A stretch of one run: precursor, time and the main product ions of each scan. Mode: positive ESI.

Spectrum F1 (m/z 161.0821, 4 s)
strong (>30%): 68.0501 93.0451 120.0557 161.0822
medium (5-30%): 69.0452 79.0296 92.0496 95.0608 96.0447 108.0556 111.0558 119.0608 121.0636 134.0712
weak (<5%): 58.8895 107.0610

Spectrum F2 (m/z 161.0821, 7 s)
strong (>30%): 68.0501 93.0451 120.0557 161.0821
medium (5-30%): 54.0346 67.0297 79.0295 92.0499 95.0607 96.0448 111.0555 119.0607 121.0642 134.0712
weak (<5%): 69.0453 105.0703 108.0559 136.0505

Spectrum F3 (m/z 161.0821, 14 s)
strong (>30%): 93.0451 120.0557 161.0822
medium (5-30%): 54.0346 68.0500 69.0452 79.0294 92.0501 95.0607 96.0448 111.0556 119.0607 121.0635 134.0711
weak (<5%): 67.0296 94.0405 108.0560 136.0509

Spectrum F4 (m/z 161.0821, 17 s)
strong (>30%): 68.0501 93.0451 120.0557 121.0637 161.0820
medium (5-30%): 54.0344 67.0296 79.0295 92.0498 95.0605 96.0446 108.0555 119.0604 134.0710
weak (<5%): 66.0343 78.0343 94.0527 111.0552

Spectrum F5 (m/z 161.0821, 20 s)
strong (>30%): 68.0501 93.0452 120.0557 161.0822
medium (5-30%): 54.0347 65.0260 65.0288 67.0297 79.0295 95.0607 96.0446 111.0554 119.0603 121.0631 134.0714
weak (<5%): 50.9618 87.0439

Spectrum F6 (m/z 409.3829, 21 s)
strong (>30%): 64.0306
medium (5-30%): 81.0707 95.0859 109.1013 123.1173 137.1332

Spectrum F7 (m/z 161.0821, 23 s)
strong (>30%): 93.0450 120.0556 161.0823
medium (5-30%): 54.0344 68.0501 79.0294 92.0495 95.0606 96.0446 108.0556 111.0554 119.0603 121.0637 134.0710
weak (<5%): 94.0397 107.0610

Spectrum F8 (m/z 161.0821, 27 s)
strong (>30%): 68.0500 93.0451 120.0557 121.0637 161.0822
medium (5-30%): 54.0345 79.0297 95.0607 96.0447 111.0554 119.0606 134.0714
weak (<5%): 84.0632 94.0528 127.0221 144.1553

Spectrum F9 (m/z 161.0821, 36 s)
strong (>30%): 93.0451 120.0558 161.0823
medium (5-30%): 54.0345 68.0500 69.0454 79.0295 92.0496 94.0526 95.0608 96.0445 119.0606 121.0640 134.0710
weak (<5%): 94.0403 107.0602 108.0559 111.0559

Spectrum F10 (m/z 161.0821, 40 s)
strong (>30%): 68.0501 93.0451 120.0556 121.0638 161.0822
medium (5-30%): 54.0345 79.0296 92.0495 95.0607 96.0450 108.0558 119.0603 134.0714
weak (<5%): 90.1154 141.1250

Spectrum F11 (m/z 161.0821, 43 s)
strong (>30%): 68.0500 93.0450 96.0445 120.0557 161.0820
medium (5-30%): 54.0345 60.9954 69.0454 79.0297 92.0501 95.0609 99.1244 119.0605 121.0632 134.0714
weak (<5%): 58.9821

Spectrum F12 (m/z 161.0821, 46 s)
strong (>30%): 68.0500 93.0452 120.0557 161.0823
medium (5-30%): 54.0344 64.0039 64.0070 64.0099 64.0126 79.0297 92.0496 95.0606 96.0447 111.0555 119.0603 121.0635 134.0713
weak (<5%): 107.0610

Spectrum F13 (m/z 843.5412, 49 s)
strong (>30%): 503.2415 565.2416
medium (5-30%): 491.2031 492.2105 504.2446 521.2520 522.2555 566.2452
weak (<5%): 69.0701 83.0857 420.2286 475.2458 477.2630 493.2624 501.2252 502.2275 505.2187 537.2476

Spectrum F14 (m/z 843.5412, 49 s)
strong (>30%): 503.2412 504.2444 565.2414
medium (5-30%): 491.2044 492.2090 505.2482 521.2521 522.2546 537.2480 566.2439
weak (<5%): 69.0700 421.2346 475.2477 477.2614 478.2672 493.2569 494.2615 538.2496

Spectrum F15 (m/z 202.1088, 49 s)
strong (>30%): 161.0820
medium (5-30%): 93.0451 120.0556 179.0926 202.1086
weak (<5%): 67.0297 68.0500 71.0608 79.0295 92.0499 95.0606 96.0447 111.0550 119.0604 121.0640 134.0712 162.0871 175.0975

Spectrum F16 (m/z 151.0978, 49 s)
strong (>30%): 110.0716 111.0793 151.0975
medium (5-30%): 67.0296 68.0330 68.0500 69.0453 83.0609 109.0764 110.0837 111.0911 124.0869 134.0711 135.1042
weak (<5%): 70.0657 84.0561 97.0761

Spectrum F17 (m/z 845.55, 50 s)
strong (>30%): 503.2437 504.2471 505.2504 566.2471
medium (5-30%): 60.0450 478.2698 492.2097 521.2543 522.2578 523.2611 538.2518 565.2437 567.2499
weak (<5%): 69.0704 83.0860 477.2646 491.2041 493.2089

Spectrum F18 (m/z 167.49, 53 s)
strong (>30%): 78.0139 79.0217 134.9198 152.9303
medium (5-30%): 61.0113 62.0192 62.9906 71.9299 72.9376 89.9403 90.9481 114.9864 115.9840 116.9094 123.9916 134.9559 150.9510 157.0109

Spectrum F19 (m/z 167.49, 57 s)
strong (>30%): 78.0139 79.0217 134.9198 152.9303 157.0109
medium (5-30%): 61.0113 62.0191 62.9906 71.9298 72.9376 89.9403 90.9481 114.9864 115.9843 116.9094 124.9905 134.9559 150.9509

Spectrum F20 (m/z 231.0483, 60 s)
strong (>30%): 85.9801
medium (5-30%): 114.0915 231.0484
weak (<5%): 61.0112 74.9314 84.9722 131.1179 148.9704 150.9509 170.9557 213.1603

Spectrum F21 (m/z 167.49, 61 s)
strong (>30%): 79.0217 134.9197 152.9302 157.0108
medium (5-30%): 61.0113 62.9906 71.9298 72.9375 78.0138 89.9403 90.9480 114.9864 116.9093 123.0441 134.9559 141.0157 143.9668 150.9509

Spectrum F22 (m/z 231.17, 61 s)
strong (>30%): 114.0915
medium (5-30%): 85.9801 131.1178 213.1595 214.1438
weak (<5%): 55.0549 61.0111 69.0704 72.0812 83.0497 96.0810 101.0600 115.0949 148.9703 214.1632

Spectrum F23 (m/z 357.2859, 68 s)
strong (>30%): 114.0915 131.1179 227.1752 244.2018 340.2589 357.2860
medium (5-30%): 96.0811 209.1649 226.1915 228.1788 322.2484 339.2750
weak (<5%): 69.0704 113.1074 115.0951 245.2050 268.8862 341.2639

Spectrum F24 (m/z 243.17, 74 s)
strong (>30%): 85.0652 114.0914
medium (5-30%): 113.0598 115.0949 131.1177
weak (<5%): 67.0547 84.9601 96.0810 164.9689 180.9844 182.9800 183.9692 208.1328 225.1595 243.1698

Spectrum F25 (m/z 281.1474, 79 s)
strong (>30%): 281.1474
weak (<5%): 144.0571 159.9801 204.1846 215.7856 221.8963

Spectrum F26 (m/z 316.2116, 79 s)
strong (>30%): 159.0649 216.1229 316.2115
medium (5-30%): 84.0811 85.0651 102.0917 114.0918 176.0917
weak (<5%): 53.9889 57.0705 144.0654 150.9492 217.1281 298.2574

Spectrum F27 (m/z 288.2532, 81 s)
strong (>30%): 102.0916 288.2531
medium (5-30%): 62.0607 69.0704 85.0653 202.1799
weak (<5%): 64.9043 84.0812 103.0950 123.1166 128.1072 146.1174 184.1692

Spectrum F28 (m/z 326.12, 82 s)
strong (>30%): 89.0601 326.1207
medium (5-30%): 57.0809 87.8629 133.0860

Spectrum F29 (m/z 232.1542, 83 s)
strong (>30%): 114.0915
medium (5-30%): 115.0948 132.1018 214.1435
weak (<5%): 55.0549 64.9194 64.9230 69.0705 83.0495 96.0811 97.0651 101.0598 115.0755 215.1467

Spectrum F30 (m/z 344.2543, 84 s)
strong (>30%): 114.0915 227.1751
medium (5-30%): 89.0601 131.1179 228.1592 244.2018 326.2437 327.2262
weak (<5%): 96.0810 113.1076 115.0948 133.0859 195.1490 209.1644 214.1446 226.1919 228.1792

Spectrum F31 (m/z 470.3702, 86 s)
strong (>30%): 114.0915 209.1648 227.1751 244.2018 322.2484 340.2591 357.2859 470.3700
medium (5-30%): 96.0811 113.1073 131.1179 226.1910 228.1594 228.1790 339.2757 358.2919 452.3590 453.3426

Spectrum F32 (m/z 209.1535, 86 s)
strong (>30%): 55.0549 83.0496 95.0495 107.0858 121.1012 167.1430
medium (5-30%): 83.0859 93.0703 97.1014 99.0443 109.1014 125.0960 151.1115 153.0908 163.1480 185.9639 203.9380 209.1531

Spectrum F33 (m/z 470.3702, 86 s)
strong (>30%): 114.0915 209.1647 227.1751 244.2017 322.2486 340.2576 357.2856 470.3700
medium (5-30%): 96.0811 131.1179 226.1913 228.1588 228.1792 323.2523 341.2630 358.2892 452.3586 453.3446

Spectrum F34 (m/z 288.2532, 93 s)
strong (>30%): 102.0915 184.1694 202.1799 288.2528
medium (5-30%): 62.0606 69.0704 84.0810 188.1643
weak (<5%): 73.9974 81.0702 85.0652 103.0950 110.0971 123.1171 128.1069 146.1171 148.1330 203.1836

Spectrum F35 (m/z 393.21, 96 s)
strong (>30%): 393.2090
medium (5-30%): 64.0502 149.0233 150.0266 266.1835
weak (<5%): 55.9543 57.0705 79.9564 112.8874 151.0275 167.0700 293.9038

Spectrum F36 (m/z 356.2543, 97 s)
strong (>30%): 114.0915
medium (5-30%): 85.0651 96.0811 113.0598 131.1178 208.1331 227.1754 244.2013
weak (<5%): 69.0704 112.0759 113.1072 115.0947 190.1229 207.1487 209.1363 226.1906 228.1585 338.2452

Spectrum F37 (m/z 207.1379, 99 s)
strong (>30%): 95.0859 123.0805 149.0961
medium (5-30%): 67.0549 85.0653 93.0702 105.0702 107.0858 119.0857 121.1013 123.1169 137.0961 147.1165 161.1324 165.1273 184.9691 189.1273 207.1379

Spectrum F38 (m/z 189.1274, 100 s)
strong (>30%): 171.1166 189.1272
medium (5-30%): 69.0341 105.0702 119.0856 131.0854 133.1009 144.9473 145.1010 147.0801 147.1169 156.0933 159.1169 161.0957 161.1322 174.1038
weak (<5%): 79.0216 133.0649

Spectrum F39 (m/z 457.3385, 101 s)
strong (>30%): 114.0915 227.1752
medium (5-30%): 96.0810 131.1181 209.1649 226.1915 228.1591 244.2021 327.2283 340.2583 357.2852 439.3257 440.3117
weak (<5%): 69.0706 115.0949 228.1787 322.2497 339.2754

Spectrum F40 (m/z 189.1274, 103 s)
strong (>30%): 156.0934 171.1166 189.1271
medium (5-30%): 64.0089 64.0127 105.0698 119.0857 133.1012 144.9470 145.1010 147.1167 159.1167 174.1039
weak (<5%): 79.0215 131.0858 143.0855 161.1319 165.0069

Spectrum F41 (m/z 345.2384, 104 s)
strong (>30%): 114.0915 228.1592
medium (5-30%): 63.9021 96.0808 132.1019 227.1753 245.1858 327.2277
weak (<5%): 55.0549 63.9058 69.0704 115.0755 115.0948 195.1486 214.1442 229.1624 327.1917 328.2310

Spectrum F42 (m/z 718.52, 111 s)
strong (>30%): 718.5206
medium (5-30%): 63.8879
weak (<5%): 67.0612 255.9042 259.2250 274.9442 336.7243 537.5452 537.6265 553.5604 595.0298

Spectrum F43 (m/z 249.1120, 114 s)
strong (>30%): 131.0857 159.0803 187.0753 204.0777 249.1118
medium (5-30%): 129.0698 141.0695 143.0855 157.0642 161.0956 171.0799 173.0594 188.9245 189.0905 216.0780 231.1010
weak (<5%): 160.0836 203.9379

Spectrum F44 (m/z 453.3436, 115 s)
strong (>30%): 96.0811 114.0915 209.1647 322.2485 435.3329 453.3430
medium (5-30%): 65.0988 113.1073 208.1806 210.1679 226.1911 227.1756 228.1591 321.2656 323.2501 339.2742 340.2592 436.3359

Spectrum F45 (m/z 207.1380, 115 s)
strong (>30%): 85.0288 123.1169 207.1379
medium (5-30%): 81.0703 95.0859 107.0856 109.1014 119.0855 121.1013 123.0806 125.0598 147.0803 147.1165 149.0960 151.0754 161.1321 184.9691 189.1267

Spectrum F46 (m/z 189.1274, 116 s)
strong (>30%): 171.1166 189.1273
medium (5-30%): 105.0703 119.0856 145.1011 147.0803 147.1167 156.0931 159.1166 172.1197 174.1036
weak (<5%): 64.9241 69.0340 131.0856 133.1010 144.9471 161.0960 161.1324

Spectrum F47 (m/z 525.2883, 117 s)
strong (>30%): 525.2878
medium (5-30%): 64.0245
weak (<5%): 56.0504 56.0682 65.9421 338.8054 475.1464

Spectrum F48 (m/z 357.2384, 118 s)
strong (>30%): 114.0915
medium (5-30%): 85.0652 96.0810 113.0599 132.1017 190.1225 208.1331 227.1753 228.1591 245.1858
weak (<5%): 69.0704 112.0759 113.1075 115.0756 115.0949 166.1221 207.1490

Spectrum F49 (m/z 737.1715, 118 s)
strong (>30%): 153.0181 269.0444 271.0597 297.0383
medium (5-30%): 231.0645 298.0426 423.0704
weak (<5%): 85.0289 201.7969 270.0456 274.2160 317.0288 334.2437

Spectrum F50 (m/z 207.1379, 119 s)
strong (>30%): 95.0858 123.0804 149.0960 207.1377
medium (5-30%): 67.0548 85.0287 85.0652 105.0700 107.0857 119.0855 121.1013 123.1167 147.1166 151.0760 161.1322 165.1273 184.9692 189.1270

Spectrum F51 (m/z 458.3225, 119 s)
strong (>30%): 114.0914 228.1591
medium (5-30%): 96.0809 132.1020 209.1649 227.1754 245.1857 327.2281 340.2594 341.2431 358.2698 440.3111
weak (<5%): 69.0703 115.0756 195.1492 214.1421 229.1635 322.2497

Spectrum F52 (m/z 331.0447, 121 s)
strong (>30%): 299.0182 316.0208 331.0443
medium (5-30%): 271.0235 300.0221
weak (<5%): 253.0127 283.9951 300.9970 317.0237

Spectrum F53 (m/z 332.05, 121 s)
strong (>30%): 299.0183 300.0217 316.0210
medium (5-30%): 271.0233 272.0272 317.0244 332.0476
weak (<5%): 253.0118 283.9939 300.9966 301.0256 318.0269

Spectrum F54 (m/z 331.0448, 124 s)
strong (>30%): 299.0183 316.0211 331.0445
medium (5-30%): 271.0235 300.0225 317.0243
weak (<5%): 101.0601 111.0441 137.0596 253.0126 283.9946 300.9984

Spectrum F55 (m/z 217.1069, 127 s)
strong (>30%): 111.0442 155.0700 173.0806
medium (5-30%): 55.0549 83.0495 85.0652 89.0601 101.0599 127.0753 129.0546 157.0108 217.1067
weak (<5%): 61.0112 87.0445 89.0237 156.0735 174.0843 199.0957

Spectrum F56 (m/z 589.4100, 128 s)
strong (>30%): 588.4095 589.4125

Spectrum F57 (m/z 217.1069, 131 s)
strong (>30%): 111.0442 155.0701 173.0807
medium (5-30%): 55.0549 83.0496 85.0652 87.0445 89.0602 101.0600 127.0753 129.0546 156.0735 157.0108 217.1066
weak (<5%): 61.0113 83.0858 89.0237 199.0961

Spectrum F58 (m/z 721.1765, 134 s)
strong (>30%): 153.0181 269.0438 271.0598 297.0389
medium (5-30%): 298.0424 415.0808
weak (<5%): 127.0384 231.0657 241.0483 243.0648 297.0068 302.1502 317.0298 356.1729 359.0917 423.0727 499.2580 598.8271

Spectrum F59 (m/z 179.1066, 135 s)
strong (>30%): 133.1012 179.1066
medium (5-30%): 93.0703 105.0701 107.0858 121.0649 161.0960
weak (<5%): 59.0499 91.0546 109.1014 113.9639 119.0856 134.1043 134.9562 135.1170 137.0960 150.9511 151.1118

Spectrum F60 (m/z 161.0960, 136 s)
strong (>30%): 105.0702 133.1012 161.0960
medium (5-30%): 91.0546 119.0857 134.1044
weak (<5%): 55.0185 55.0549 69.0341 79.0546 93.0703 106.0734 107.0494 119.0494 131.0854 133.0657 143.0855 146.0721

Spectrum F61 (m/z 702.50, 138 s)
strong (>30%): 702.4963
weak (<5%): 64.2382

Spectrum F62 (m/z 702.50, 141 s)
strong (>30%): 702.4963
weak (<5%): 65.2603

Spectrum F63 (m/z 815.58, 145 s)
strong (>30%): 814.5776 815.5806

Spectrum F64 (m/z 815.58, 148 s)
strong (>30%): 815.5798
medium (5-30%): 64.0457
weak (<5%): 63.0559 64.0487 78.9148 82.8973 231.9865 233.8420 343.3410 425.8177 574.2860

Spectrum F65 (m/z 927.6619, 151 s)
strong (>30%): 927.6613
weak (<5%): 64.4111

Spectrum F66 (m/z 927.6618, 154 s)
strong (>30%): 927.6608

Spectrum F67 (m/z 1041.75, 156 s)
strong (>30%): 1040.7455 1041.7479

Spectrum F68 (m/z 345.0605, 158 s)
strong (>30%): 313.0339 330.0367 345.0602
medium (5-30%): 285.0389 314.0392 315.0132 329.0285 331.0399
weak (<5%): 114.0915 229.0493 270.0141 286.0456 301.0340 302.0403 312.0270 316.0174

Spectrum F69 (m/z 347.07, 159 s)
strong (>30%): 314.0374 315.0408 331.0400
medium (5-30%): 114.0914 286.0425 313.0328 316.0153 330.0348 332.0421 347.0658
weak (<5%): 271.0196 285.0378 287.0463 302.0381 303.0442 316.0468 317.0185 333.0443

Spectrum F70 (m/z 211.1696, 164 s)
strong (>30%): 71.0498 105.0702 107.0859 135.1172
medium (5-30%): 79.0546 81.0704 95.0858 99.0808 109.1014 119.0855 121.1016 123.1170 125.0961 133.1010 175.1479 188.9254 193.1588
weak (<5%): 108.0891

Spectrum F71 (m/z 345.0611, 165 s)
strong (>30%): 114.0915 313.0341 330.0366 345.0602
medium (5-30%): 285.0389 314.0403 315.0132 331.0416
weak (<5%): 91.8608 96.0811 101.9512 130.0778 136.9632 148.9725 209.1658 226.8254 312.0229 329.0284

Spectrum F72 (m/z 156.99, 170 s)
strong (>30%): 97.0077 106.9920 115.9640 125.0023
medium (5-30%): 53.9397 74.9379 78.9974 92.9483 110.0713 126.9552 133.9497 133.9743
weak (<5%): 64.0022 64.0060 72.9375 113.9639 114.9662 144.9658

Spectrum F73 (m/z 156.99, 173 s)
strong (>30%): 106.9920 115.9640 125.0024
medium (5-30%): 53.9397 74.9380 78.9974 92.9483 97.0078 110.0713 126.9552 133.9496 133.9743
weak (<5%): 72.9375 73.9380 105.9550 113.9637 114.9653 144.9656

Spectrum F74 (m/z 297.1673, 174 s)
strong (>30%): 63.7243
medium (5-30%): 63.7208 74.3084 107.0855 145.7407 212.4967 297.1663
weak (<5%): 57.6957 87.4581

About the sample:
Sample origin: Euphorbiaceae
Mass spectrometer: Q-Exactive Plus
Preparation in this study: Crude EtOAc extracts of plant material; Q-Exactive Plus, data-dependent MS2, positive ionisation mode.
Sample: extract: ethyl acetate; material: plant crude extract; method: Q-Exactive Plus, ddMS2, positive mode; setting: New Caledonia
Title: New Caledonian Euphorbiaceae part1
